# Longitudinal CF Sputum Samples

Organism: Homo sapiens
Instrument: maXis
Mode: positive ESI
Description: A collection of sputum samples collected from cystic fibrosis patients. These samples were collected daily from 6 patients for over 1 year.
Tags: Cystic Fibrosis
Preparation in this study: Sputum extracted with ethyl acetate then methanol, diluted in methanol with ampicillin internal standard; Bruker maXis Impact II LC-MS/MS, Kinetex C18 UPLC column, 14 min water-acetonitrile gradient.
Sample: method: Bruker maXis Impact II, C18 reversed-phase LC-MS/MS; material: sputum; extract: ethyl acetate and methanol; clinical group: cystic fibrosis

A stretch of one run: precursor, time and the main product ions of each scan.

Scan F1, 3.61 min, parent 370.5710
  peak_mz     Abund
===================
  84.0856       167
  86.0989       253
 110.0726       223
 130.0896       265
 147.1140       195
 155.0813       493
 157.1086       217
 157.1354       277
 159.0810       223
 162.1033       251
 166.0635       208
 183.1507       344
 185.1222       186
 187.0717       161
 201.1250       209
 207.1257       195
 209.1053       144
 218.1496       319
 225.1717       247
 235.1189       796
 236.1267       201
 242.2006       270
 270.1939       506
 271.1874       286
 284.1280       496
 338.2536       146
 355.2788      1000
 356.2835       431

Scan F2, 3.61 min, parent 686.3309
  peak_mz     Abund
===================
 145.0615       305
 215.1389       220
 229.1176       216
 229.1547       938
 275.1375       222
 285.1218       488
 303.1266       506
 345.1416       332
 368.1554       260
 386.1808       232
 448.1883       210
 458.2249       238
 517.2062       311
 563.7776       198
 589.2961       235
 640.6373       192
 673.9880       387
 679.8557       947
 679.9900       459
 680.2722       195
 680.3577       612
 680.6614       278
 680.9974       239
 681.3592       197
 683.3105       244
 683.3585       221
 684.3742       365
 686.3286      1000

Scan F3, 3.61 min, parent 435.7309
  peak_mz     Abund
===================
  84.0438       116
 110.0722       244
 116.0736       142
 120.0821       478
 129.1074       209
 132.1042       232
 136.0804       195
 166.0851       167
 173.1306       125
 183.1508       149
 185.0963       135
 187.1066       124
 187.1431       128
 197.1280       169
 201.1232       271
 213.0852       545
 215.1389       737
 216.1431       190
 229.1538       311
 243.1331       133
 253.1175       120
 270.1121       412
 287.1349       537
 340.1940       139
 370.1712       184
 381.1461       133
 398.1657      1000
 399.1633       307

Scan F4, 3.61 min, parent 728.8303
  peak_mz     Abund
===================
 202.0832        75
 215.1374        51
 257.1182        60
 285.1194        73
 303.1266        50
 368.1631       122
 386.1617        97
 404.1750        53
 415.2520        68
 459.2096        61
 492.2199       143
 499.2003        53
 517.2058        84
 535.2194       128
 549.2576        53
 624.3089        51
 662.2610        85
 680.2632       132
 692.8195        70
 697.7961        55
 698.2753       205
 699.2833        82
 710.8287        55
 719.8281        68
 720.3320        77
 726.3456       149
 726.8482       137
 728.8302      1000

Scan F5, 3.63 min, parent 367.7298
  peak_mz     Abund
===================
  86.1001       174
 110.0737       141
 120.0811        62
 129.1038        45
 132.1058        43
 138.0660        43
 157.1335       352
 158.1186        50
 162.1023        71
 166.0616       105
 167.0625        42
 173.1298        67
 181.1072        43
 185.1272       121
 191.1308        53
 207.1200       227
 208.1230        54
 209.1038       170
 210.1027        43
 225.1717        47
 235.1195      1000
 236.1186       151
 284.1237        46
 294.1893        55
 304.1715        50
 306.1567       342
 307.1599       114
 330.1888        64

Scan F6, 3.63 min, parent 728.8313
  peak_mz     Abund
===================
 129.1033       163
 187.1070       204
 229.1168       160
 298.1756       121
 303.1248       129
 380.1989       133
 415.2536       260
 421.1850       152
 475.1614       127
 492.2238       298
 494.2338       128
 517.1949       257
 518.2020       147
 535.2194       238
 562.3247       169
 579.2988       123
 610.2852       145
 622.2997       170
 628.2861       135
 635.2440       129
 662.2520       132
 671.2949       123
 680.2671       200
 681.2666       125
 719.8381       125
 726.3354       795
 726.8381       462
 728.8286      1000

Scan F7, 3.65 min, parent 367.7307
  peak_mz     Abund
===================
  86.1009       126
 110.0739       229
 136.0851        33
 138.0678        33
 157.1350       312
 162.1037        65
 164.0806        21
 166.0618       140
 173.1278        42
 181.1091        72
 182.1131        21
 185.1292        40
 201.1256        21
 207.1240       133
 209.1038       253
 210.1043        21
 235.1190      1000
 236.1203        94
 237.0972        32
 252.1424        33
 288.1462        25
 304.1761        95
 306.1545       243
 307.1558        23
 322.1916        26
 323.1896        24
 348.2027        39
 350.1882        28

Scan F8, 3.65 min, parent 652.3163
  peak_mz     Abund
===================
  86.1011       178
 136.0794       256
 145.0614       403
 157.1004       156
 202.0823       393
 215.1389       165
 257.1248       234
 275.1319       233
 285.1171       362
 295.1627       164
 303.1314       358
 357.1659       169
 368.1586       170
 386.1653       422
 499.1875       225
 629.3287      1000
 629.8369       970
 630.3386       379
 640.3180       159
 640.6440       185
 645.8209       229
 646.3146       587
 646.6372       322
 646.9755       391
 647.3138       162
 649.3528       186
 650.3841       171
 652.3157       813

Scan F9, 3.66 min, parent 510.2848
  peak_mz     Abund
===================
  86.1017       255
 102.0567       268
 120.0841       621
 121.0852       361
 129.1057       443
 132.1022       238
 141.1076       152
 166.0898       211
 186.1249       188
 199.1817       232
 201.1237       323
 203.0626       167
 203.1003       620
 215.1401       307
 226.1186       221
 228.1317       155
 229.1202       229
 229.1550       263
 230.0785       240
 231.0623       178
 231.0987       965
 233.1671       177
 263.0988       302
 268.1714       172
 277.1169       254
 279.1675      1000
 280.1713       195
 281.1124       172

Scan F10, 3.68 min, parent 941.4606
  peak_mz     Abund
===================
 183.1522        65
 211.1431       156
 229.1563        28
 265.1170        36
 277.1641        31
 298.1736        68
 350.1326        61
 374.2063        91
 375.2186        77
 411.2596        91
 475.2511        68
 503.2491       229
 504.2444        66
 531.2074       171
 532.2216        31
 547.2706        37
 556.3085        83
 560.2729        97
 574.3231       101
 685.3552        45
 703.3702       106
 741.3420      1000
 742.3464       367
 743.3488       116
 744.3553        49
 760.3707        32
 924.4570        37
 941.4601       517

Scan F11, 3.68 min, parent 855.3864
  peak_mz     Abund
===================
 183.1549       108
 239.1015       154
 293.1107        90
 341.1775       161
 350.1370       217
 367.2254        79
 368.1412       195
 428.2166       103
 503.2438       114
 531.2035       284
 560.2720       124
 561.2787       122
 563.2136        72
 574.3268        71
 670.7548        82
 672.3227        92
 736.3344       247
 736.8297       248
 741.3422       432
 742.3470       291
 764.8643       102
 765.3554       176
 791.3726        74
 852.3665        80
 852.4249       113
 853.3783        96
 853.4875       101
 855.3845      1000

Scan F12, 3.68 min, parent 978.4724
  peak_mz     Abund
===================
 112.0432        90
 120.0772        91
 352.1700        97
 376.1768       105
 463.2174        91
 509.2229       143
 514.2292        95
 539.2620       107
 545.2346       119
 569.3342       100
 592.2891        93
 611.3740       120
 661.4244       132
 662.3784        91
 705.3043        87
 706.2208        88
 713.3448       122
 714.3616        87
 755.4019        93
 787.0444        87
 802.6783        90
 816.2753       100
 856.9111        97
 892.4398        93
 893.3422       111
 966.2698       119
 975.5130       297
 978.4745      1000

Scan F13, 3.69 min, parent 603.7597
  peak_mz     Abund
===================
  84.0857       187
 126.0580       155
 129.1045       141
 159.0890       157
 201.1226       357
 214.1160       170
 215.1397       262
 229.1172       194
 230.0783       303
 243.1366       140
 245.0823       139
 260.1024       140
 262.0676       149
 263.1377       833
 318.1887       133
 329.1447      1000
 343.1650       205
 358.1577       212
 359.1678       155
 382.2122       207
 397.2081       129
 407.7134       157
 414.2317       219
 426.2466       146
 442.2263       275
 528.2853       146
 596.7576       165
 601.0022       145

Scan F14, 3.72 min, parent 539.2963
  peak_mz     Abund
===================
  86.0998       492
 110.0753       735
 120.0851       717
 132.1044       909
 136.0761       365
 159.0898       236
 166.0886       302
 169.1346       321
 185.1296       270
 187.1090       277
 197.1300       526
 215.1395       364
 216.0996       309
 231.1072       239
 243.1339       347
 245.1864       871
 263.1386      1000
 277.1170       602
 279.1686       218
 293.1136       289
 295.1628       280
 310.2083       238
 331.1690       314
 334.1882       361
 410.2094       230
 442.3055       235
 493.2041       329
 536.2852       238

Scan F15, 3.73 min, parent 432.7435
  peak_mz     Abund
===================
  86.0979       207
 115.0499       174
 120.0813       338
 129.1042      1000
 157.0614       981
 157.1023       180
 166.0883       322
 175.0739       370
 183.1488       148
 186.1212       143
 188.0724       170
 201.0880       126
 201.1217       216
 203.0665       610
 211.1409       167
 226.1194       122
 242.1866       707
 256.1668       242
 260.0881       311
 261.0908       202
 265.1523       301
 272.1227       121
 274.1216       150
 295.1387       218
 313.1495       268
 331.1634       226
 341.2558       378
 393.2514       201

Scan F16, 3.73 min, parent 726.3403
  peak_mz     Abund
===================
 129.1050       132
 187.1150        29
 212.1035        24
 213.1626        35
 215.1365        28
 229.1153        26
 230.1545        26
 240.1393        40
 243.1334        34
 244.1312        30
 245.1812        28
 258.1452        32
 278.1702        26
 294.1814        50
 357.1715        22
 518.2986        26
 535.2101        24
 617.8171        23
 646.3759        32
 663.3070        24
 698.2892        50
 698.3422        23
 699.2816        27
 717.3417        23
 723.3706        54
 724.0472        24
 724.3730        64
 726.3398      1000

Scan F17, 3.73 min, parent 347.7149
  peak_mz     Abund
===================
  86.1100       116
  93.0735        90
  95.0670        97
 101.0741       121
 110.0748       260
 120.0836       693
 129.1027       115
 132.1050       111
 136.0811        93
 152.1043       116
 174.0966        90
 178.1351       140
 206.1297       108
 214.1586       154
 223.1556       993
 224.1552       199
 231.1601       114
 235.1453       109
 242.1482       106
 244.1656       140
 251.1505      1000
 252.1543       271
 268.1747       114
 288.1993        97
 290.1487        95
 299.1462       156
 316.1750       230
 344.1701       347

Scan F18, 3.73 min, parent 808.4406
  peak_mz     Abund
===================
 343.1648        28
 424.2499        27
 504.7547        27
 506.1101        34
 514.2548        41
 536.2366        40
 546.3055        31
 548.2728        27
 575.2996        31
 583.3878        33
 591.3151        30
 627.3081        33
 653.3484        31
 658.8649        31
 684.8574        31
 686.3519        42
 686.9233        29
 726.3336        29
 742.8907        28
 759.3762        32
 777.0220        38
 798.8597        29
 802.3164        27
 804.1429        31
 804.4004        46
 806.3926        63
 806.4340        31
 808.4435      1000

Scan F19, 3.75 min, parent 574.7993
  peak_mz     Abund
===================
  86.0992       113
 120.0846       186
 145.0612       115
 157.1342        69
 166.0870       377
 167.0881        72
 185.0945        80
 205.0986        63
 240.0985        74
 242.1104        62
 279.1706       178
 280.1711        73
 336.1365        78
 363.6909       159
 406.2372       300
 406.7348       140
 407.2371        68
 420.2336        87
 421.7169        75
 427.2133        72
 478.2644        95
 483.2515        71
 492.2579       135
 492.7586        64
 502.7707      1000
 503.2726       470
 503.7771       149
 574.8004       330

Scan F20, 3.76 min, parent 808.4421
  peak_mz     Abund
===================
 229.1557       133
 235.1231        56
 391.2014        62
 495.2358        54
 577.2449        58
 588.7896        59
 620.2990        54
 641.3387        55
 648.3204        61
 652.8421        54
 657.3687        85
 659.3115        53
 663.3369        62
 675.3149        72
 680.3470       100
 681.3705        68
 683.8320        59
 719.9089        53
 725.3531        66
 734.3389        60
 743.9039        67
 789.9282        56
 802.3577        56
 805.3837       102
 806.3385        55
 806.4092       109
 806.9252        58
 808.4399      1000

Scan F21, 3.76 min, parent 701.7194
  peak_mz     Abund
===================
 159.0914        85
 161.0909       104
 166.0864        83
 171.0797        66
 215.1401        91
 271.1389       110
 328.2209        97
 360.1417        76
 411.2310        74
 414.2812        83
 426.2017        69
 431.2483       110
 442.2574        97
 472.2521        83
 473.2336        67
 485.2785        74
 490.2619        76
 507.7727        77
 572.3086        75
 588.2935        78
 638.3036        65
 656.3803        94
 695.7208        78
 696.3805       120
 699.1007        78
 699.3695        75
 699.8842        73
 701.7180      1000

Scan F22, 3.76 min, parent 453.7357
  peak_mz     Abund
===================
  86.1005       513
 102.0597       288
 110.0713       295
 120.0822       626
 129.1015       205
 136.0784       210
 159.0930       199
 166.0895       249
 184.0735       367
 185.0577       247
 201.1239       516
 202.0832       403
 212.1031       208
 213.0496       254
 217.0844       309
 230.0774      1000
 263.1002       218
 277.1144       205
 281.1097       243
 284.1224       217
 297.1507       261
 298.1401       200
 325.1842       279
 326.1823       208
 400.2116       262
 417.2479       586
 451.2299       687
 452.2262       199

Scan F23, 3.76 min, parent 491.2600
  peak_mz     Abund
===================
  86.1003       220
 104.0558       152
 120.0821       256
 130.0674       266
 132.1073       194
 136.0771       235
 173.1291       134
 187.1028       122
 188.0684       140
 201.1237       541
 203.1421       158
 229.1167       251
 229.1558       196
 231.1181       107
 233.1660       134
 239.1167       135
 247.1157       141
 261.1541       111
 263.1399      1000
 264.1407       253
 284.1240       133
 317.1903       143
 360.1537       173
 371.2006       127
 382.1216       112
 411.7096       110
 458.2445       111
 462.7660       147

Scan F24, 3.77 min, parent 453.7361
  peak_mz     Abund
===================
  86.1001       112
 120.0834       297
 143.0483       154
 157.0599       110
 166.0881       127
 167.0466       122
 184.0732       292
 185.0574       256
 195.0419       120
 201.1248       364
 202.0835       532
 213.0499       107
 229.1540       163
 230.0775      1000
 231.0845       111
 249.1218       175
 263.1015       164
 271.1768       209
 281.1121       182
 282.1158       115
 288.2018       319
 304.1590       146
 343.1611       211
 399.2382       122
 417.2429       696
 418.2468       113
 451.2292       590
 452.2355       163

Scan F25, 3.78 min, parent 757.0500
  peak_mz     Abund
===================
 173.1317       276
 185.1638       756
 186.1642       153
 187.1096       484
 197.1276       233
 213.1598       795
 279.1277       158
 300.1888       240
 418.2114       138
 454.2323       140
 572.2252       155
 589.2602       137
 616.3367       155
 617.3320       162
 625.3170       202
 665.8744       170
 671.3976       145
 679.8582       157
 680.3589       270
 686.3354       159
 721.5411       205
 738.7894       142
 751.0539       227
 753.8769       169
 754.3855       140
 755.2921       234
 755.3970       251
 757.0466      1000

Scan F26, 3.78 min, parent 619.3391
  peak_mz     Abund
===================
 110.0740       362
 129.1056       830
 159.0935       652
 170.0620       415
 171.1141       677
 173.1306      1000
 185.0938       405
 201.1232       407
 203.1171       413
 217.1338       509
 225.1220       407
 226.1238       462
 228.1300       417
 229.1503       513
 233.1498       385
 243.1370       685
 258.1353       366
 263.1410       464
 285.0906       479
 286.1337       362
 302.1121       372
 313.1570       446
 332.1560       779
 343.1595       399
 367.1992       530
 372.1851       452
 445.2428       604
 558.0165       405

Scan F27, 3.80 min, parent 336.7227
  peak_mz     Abund
===================
  86.1004       102
 100.0248        82
 110.0739        65
 112.0894       111
 120.0835       113
 127.0870        63
 132.1031       134
 140.0846        79
 146.0364        56
 157.1099        83
 169.1102       214
 186.1361        85
 187.1400        61
 197.1029       202
 197.1333        52
 214.1297       248
 215.1327        48
 231.1608        92
 233.1526        62
 240.1727        81
 247.0904        46
 282.1931       140
 299.2196      1000
 300.2169       150
 310.1877        46
 326.2218        50
 327.2132       490
 328.2088        91

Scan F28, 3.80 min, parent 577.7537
  peak_mz     Abund
===================
 104.0582       309
 120.0826       258
 159.0908       278
 161.0910       158
 166.0859       165
 186.0873       145
 188.0712       697
 205.0978       905
 206.0992       165
 212.1036       127
 229.1187       213
 229.1567       184
 230.0738       143
 240.0992       813
 241.1003       145
 263.1374       120
 295.1316       147
 300.1548       121
 318.1778       195
 336.1356      1000
 337.1394       425
 338.1255       184
 371.1366       223
 373.1413       149
 444.6976       124
 502.7721       160
 503.2773       182
 509.2912       122

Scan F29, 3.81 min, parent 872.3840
  peak_mz     Abund
===================
 120.0958        87
 259.0937       105
 263.1401       141
 361.1899        87
 457.2346        90
 458.2578       107
 531.2062        81
 575.2198        83
 597.2023        94
 620.2976        80
 632.8553        99
 639.3156        93
 643.2509       179
 726.8498        84
 743.3728        94
 766.3881       105
 796.4099        99
 845.2089       101
 860.6029        98
 866.7626        82
 868.3983       105
 868.7935        83
 869.1115        82
 869.4139       106
 869.6147       138
 870.3585       115
 870.4579       104
 872.3832      1000

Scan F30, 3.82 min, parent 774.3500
  peak_mz     Abund
===================
 143.0844        68
 158.0453        70
 227.1026       241
 231.0617       243
 273.0731       227
 298.1764        80
 326.1677       326
 343.1576       119
 360.1073        77
 388.0973      1000
 389.1007       246
 425.2368       125
 455.2034       123
 456.1748        74
 473.1844       352
 474.1950        66
 501.1802       768
 502.1823       261
 503.1818        73
 542.3169       250
 543.3179       182
 554.2838       181
 555.2778       111
 572.2188       617
 573.2222        79
 643.2558       159
 644.2604        74
 653.3426        87

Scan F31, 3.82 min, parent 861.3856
  peak_mz     Abund
===================
 223.1080         6
 415.2182         6
 526.7678         5
 533.2612         6
 575.2223         6
 694.2800         5
 748.3687         5
 749.5299         7
 771.4944         7
 771.9026         6
 776.5577         6
 789.6714         5
 808.8676         6
 833.7768         7
 839.9474         7
 845.5452         9
 846.5994         8
 847.5333         7
 851.3878         8
 856.8806        12
 857.4430         9
 858.5057         7
 858.9510         6
 859.4093         8
 859.4560        14
 859.5125         6
 859.8683         7
 861.3853      1000

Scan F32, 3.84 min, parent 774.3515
  peak_mz     Abund
===================
  86.1006        62
 158.0477        92
 227.1024        77
 228.1091        42
 231.0625       180
 273.0714       170
 326.1704       120
 327.1700        47
 342.0930        53
 360.1028        84
 370.0827        87
 388.0972      1000
 389.0984       131
 425.2415        74
 455.1757        75
 456.2057        42
 473.1870       333
 474.1833        88
 501.1821       786
 502.1846       219
 542.3159        53
 543.3082        56
 572.2175       640
 573.2183       186
 574.2218        47
 643.2537       164
 644.2603        73
 653.3531        44

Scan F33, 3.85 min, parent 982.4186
  peak_mz     Abund
===================
 229.1180        95
 258.1106       136
 300.1544        94
 303.1368        77
 389.1490       113
 407.1557       276
 419.2249        77
 464.1783        81
 542.2900        94
 576.2574       206
 578.2623       121
 649.2528        78
 704.3264       274
 705.3248       123
 833.3687       330
 834.3679       212
 843.8813       148
 844.3975       108
 860.8678        86
 861.1432       221
 861.3805       333
 861.6296       114
 861.8867       206
 862.3778       198
 872.8827        92
 873.1286       127
 965.4050        78
 982.4191      1000

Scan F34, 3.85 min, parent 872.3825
  peak_mz     Abund
===================
 714.8735         6
 749.5229         6
 843.1328        17
 843.3713         9
 843.6311        15
 843.8677        12
 860.8832        10
 861.1571         9
 861.3862        12
 867.3936         6
 867.8811        10
 868.1235        10
 868.3724        11
 868.5047         6
 870.3678         5
 870.4150         7
 870.6331         5
 872.3832      1000

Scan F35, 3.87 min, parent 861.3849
  peak_mz     Abund
===================
 203.1039         7
 229.1579         5
 542.3099         7
 570.2569         5
 581.3254         6
 656.9003         5
 749.5138         6
 811.3690         7
 811.4539        11
 825.7468         5
 841.8863         6
 843.1234         9
 843.6321         9
 843.8835        10
 844.8839         6
 851.3801         6
 852.2233         5
 856.8899         5
 857.1226         6
 857.3982         7
 857.8384         5
 857.8767         7
 858.0684         7
 858.4741        13
 858.9885         5
 859.4388        20
 859.6505         6
 861.3847      1000

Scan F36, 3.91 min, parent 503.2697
  peak_mz     Abund
===================
 120.0830       214
 129.1048       104
 141.1015       126
 157.1334       102
 169.0972       172
 173.1299        94
 197.0970       313
 197.1250       103
 201.1244      1000
 214.1180       243
 229.1146       108
 230.0765       245
 235.1071       127
 245.1839       172
 257.1541       126
 277.1190       112
 278.1485       153
 288.2052       290
 298.1367       115
 312.1254        96
 329.1429       568
 379.1962       109
 397.2023       145
 417.2417       204
 451.2308       318
 452.2198       115
 453.7347       113
 503.2722       196

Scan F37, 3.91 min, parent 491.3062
  peak_mz     Abund
===================
  86.1008       320
 120.0848       420
 129.1027       299
 155.0837       354
 166.0858       153
 201.1227       242
 203.1392       709
 205.0940       169
 212.1075       205
 215.1357       223
 225.1781       162
 229.1260       219
 235.1053       244
 244.1329       250
 256.1259       311
 263.1371       445
 264.1418       408
 279.1676       253
 284.1224      1000
 355.2839       276
 369.2161       219
 376.7435       160
 383.2762       263
 390.2357       289
 397.2023       221
 468.3622       555
 486.2540       370
 488.2524       158

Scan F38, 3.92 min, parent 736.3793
  peak_mz     Abund
===================
  86.0988       337
 175.1063       458
 176.1107       182
 215.1402       463
 288.1877       126
 397.2425       199
 415.2537       585
 416.2606       320
 430.1513       127
 472.2782       371
 562.3187       124
 563.3248       165
 583.7833       243
 592.7923       206
 593.2811       170
 619.3301       146
 626.3348       196
 640.3237       561
 640.8177       246
 641.3289       218
 649.3257       449
 649.8218       257
 698.8643       702
 699.3536       180
 699.8785       147
 733.4229       366
 734.4097       189
 736.3789      1000

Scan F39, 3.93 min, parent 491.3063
  peak_mz     Abund
===================
  86.1001       873
 102.0579       397
 120.0846       149
 129.1038       105
 155.0794       158
 157.1097       137
 159.0929       104
 200.1378       162
 201.1242       208
 203.1394       913
 215.1395       216
 229.1190       227
 243.1337       123
 256.1317       292
 257.1292       121
 284.1228      1000
 285.1264       139
 297.2136       156
 324.2227       115
 355.2780       268
 366.2469       260
 382.2842       113
 383.2775       415
 397.2058       194
 468.3636       893
 469.3644       216
 479.3337       227
 486.2489       236

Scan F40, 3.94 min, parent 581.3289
  peak_mz     Abund
===================
  86.1006        87
 102.0571       112
 120.0823       173
 129.1072       262
 187.1145        73
 215.1389       176
 226.1212        73
 228.1862        69
 233.1474       193
 234.1533        79
 242.1532        68
 243.1476        99
 300.1596        83
 339.1205        68
 339.2035        70
 398.2719       126
 511.3614        68
 515.2308        82
 517.3328       100
 523.2786        83
 537.6281       126
 547.7798       141
 556.7826        73
 557.2994        91
 576.6401        75
 579.2904        81
 579.7516       210
 581.3260      1000

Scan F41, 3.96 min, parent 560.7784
  peak_mz     Abund
===================
  86.0989       238
 120.0832       178
 132.1037       517
 166.0889       197
 173.1290       229
 201.1241       417
 213.0853       180
 215.1383       229
 223.1080       988
 229.1124       174
 231.1691       237
 243.1323       261
 251.1024      1000
 270.1078       173
 287.1365       340
 314.1524       234
 332.1560       255
 370.1774       214
 380.1447       754
 381.1491       266
 398.1653       935
 399.1689       247
 415.2559       203
 480.2108       187
 493.2232       343
 494.2338       177
 497.2304       204
 511.2475       209

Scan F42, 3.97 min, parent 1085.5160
  peak_mz     Abund
===================
 213.0987        91
 261.1248        90
 317.1845       106
 341.1826       145
 362.2259       100
 392.1486        89
 409.1480        89
 513.3549       108
 515.2543       111
 535.3069        86
 539.2817        89
 591.2821       169
 686.3392       102
 704.3551       205
 705.3511        88
 867.4166       120
 867.4708       118
 905.9237        95
 936.4849        88
 996.4626       183
1026.5195        96
1038.4728       100
1078.1290       100
1081.5087       381
1082.4894       482
1082.5745       122
1083.5212       293
1085.5228      1000

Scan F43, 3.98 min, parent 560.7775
  peak_mz     Abund
===================
  86.1014       105
 132.1041       251
 136.0771       105
 166.0872        68
 186.0904       123
 201.1267        88
 213.0882       157
 215.1392        71
 223.1072      1000
 224.1118        94
 231.1702       299
 251.1012       643
 252.1040        82
 269.1240        84
 270.1107       132
 287.1326       287
 353.1553        68
 370.1649       124
 380.1460       793
 381.1517       150
 382.1641        61
 398.1654       635
 399.1677       146
 465.2321        60
 469.2422       116
 480.2091        62
 493.2265       237
 497.2351       253

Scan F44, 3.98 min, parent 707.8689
  peak_mz     Abund
===================
  86.0993       103
 167.0799        78
 185.0941       114
 231.1705       229
 243.1299        85
 246.1505        78
 280.1699       120
 298.1778       166
 332.1640        79
 413.2393        90
 415.2537      1000
 416.2558       191
 430.1598       184
 549.2722        96
 562.3199       212
 583.7772       323
 584.2838       177
 584.7874       103
 592.7843       192
 593.2849       141
 635.3279       136
 640.3217       470
 640.8192       245
 649.3331       125
 649.8199        80
 698.8552       103
 706.3264       110
 707.8762       439

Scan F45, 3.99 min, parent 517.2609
  peak_mz     Abund
===================
 112.0891        75
 120.0835      1000
 132.1057       214
 136.0768        85
 143.1171       112
 205.0984       167
 213.0887        79
 214.1563        70
 215.1372       245
 233.1635       135
 235.1221       118
 241.0770       145
 243.1340        93
 265.1163       146
 270.1058        84
 279.1698       691
 280.1707        82
 293.1117       192
 339.2026        84
 360.1570        94
 388.1500       168
 398.1697       304
 399.1681        66
 459.2327       142
 477.2429        66
 493.2369        72
 502.2454        68
 513.7413        69

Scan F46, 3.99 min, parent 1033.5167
  peak_mz     Abund
===================
 116.0691        47
 234.1472        34
 247.1044        40
 251.1137        39
 259.2137        36
 398.1664        98
 399.1607        36
 416.2398        38
 457.2245        41
 497.2369        92
 602.3262        44
 618.2686        52
 628.3278       353
 629.3383        78
 630.3427        39
 741.4155       122
 742.4231        80
 803.3522       160
 804.3389        38
 813.7480        34
 874.4193        41
 901.1042        35
 902.4344       110
 903.4218        81
 930.3633        34
1008.0408        49
1018.5726        36
1033.5117      1000

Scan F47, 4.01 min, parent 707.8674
  peak_mz     Abund
===================
 185.0928       133
 231.1705       278
 280.1665       166
 298.1728       110
 402.1580        73
 415.2530      1000
 416.2539       299
 417.2576        71
 427.2258        67
 430.1536       176
 500.7439       102
 549.2700       119
 549.7684        91
 562.3205       244
 563.3245        82
 583.7814       304
 584.2795       250
 592.7872       217
 593.2787       176
 635.3297       142
 635.8331       127
 640.3185       408
 640.8206       324
 641.3258       174
 649.3307       230
 649.8293       105
 698.8629        92
 707.8676       808

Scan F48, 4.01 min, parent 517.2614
  peak_mz     Abund
===================
 102.0611       153
 120.0834       789
 132.1054       566
 136.0789       371
 183.1112       151
 187.1430       146
 197.1287       219
 213.0867       155
 215.1387      1000
 231.1697       259
 235.1172       401
 245.1812       144
 265.1180       207
 279.1689       618
 287.1328       702
 293.1121       517
 294.1180       196
 301.1193       209
 337.6632       159
 398.1662       909
 399.1786       157
 399.2548       152
 406.1949       277
 440.2317       142
 452.2104       210
 459.2365       210
 477.2395       229
 511.2505       140

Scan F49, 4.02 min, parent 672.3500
  peak_mz     Abund
===================
  86.0995       173
 120.0853       121
 130.0656       123
 136.0781       195
 159.0937       144
 231.1698       138
 263.1392      1000
 323.1722       189
 329.1893       127
 415.2509       416
 416.2515       152
 441.2870       129
 513.7552       303
 514.2585       146
 548.2632       163
 548.7688       151
 557.7675       180
 562.3226       157
 585.2947       122
 604.8037       260
 605.2977       167
 613.8097       246
 622.7971       161
 656.3968       132
 669.3518       146
 669.5038       184
 669.8966       132
 672.3458       303

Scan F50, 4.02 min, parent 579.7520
  peak_mz     Abund
===================
 130.0641       142
 132.1034       156
 136.0758       185
 144.0777       104
 159.0953       190
 166.0892       121
 174.1390       103
 201.1243       162
 203.1404       224
 220.1562       105
 223.1124       131
 226.1247       100
 231.1032       100
 239.1135       120
 263.1389       124
 301.1629       125
 315.1673       106
 368.1583       142
 424.8665       103
 428.2510       106
 464.6574       133
 473.6810       177
 474.1727       129
 523.2217       197
 565.7421       110
 572.8271       134
 577.3522       124
 579.7491      1000

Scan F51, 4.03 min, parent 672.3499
  peak_mz     Abund
===================
 120.0823       423
 130.0667       164
 159.0932       180
 187.1085       170
 229.1538       172
 263.1383      1000
 264.1410       248
 300.1580       165
 314.1525       138
 323.1695       280
 415.2531       586
 424.2542       153
 430.2036       174
 441.2800       167
 513.7475       272
 525.2990       233
 548.2773       147
 548.7646       157
 562.3294       149
 604.8061       356
 605.3061       477
 614.3165       285
 624.3312       155
 656.3934       222
 669.3079       242
 670.3193       217
 670.3999       249
 672.3510       217
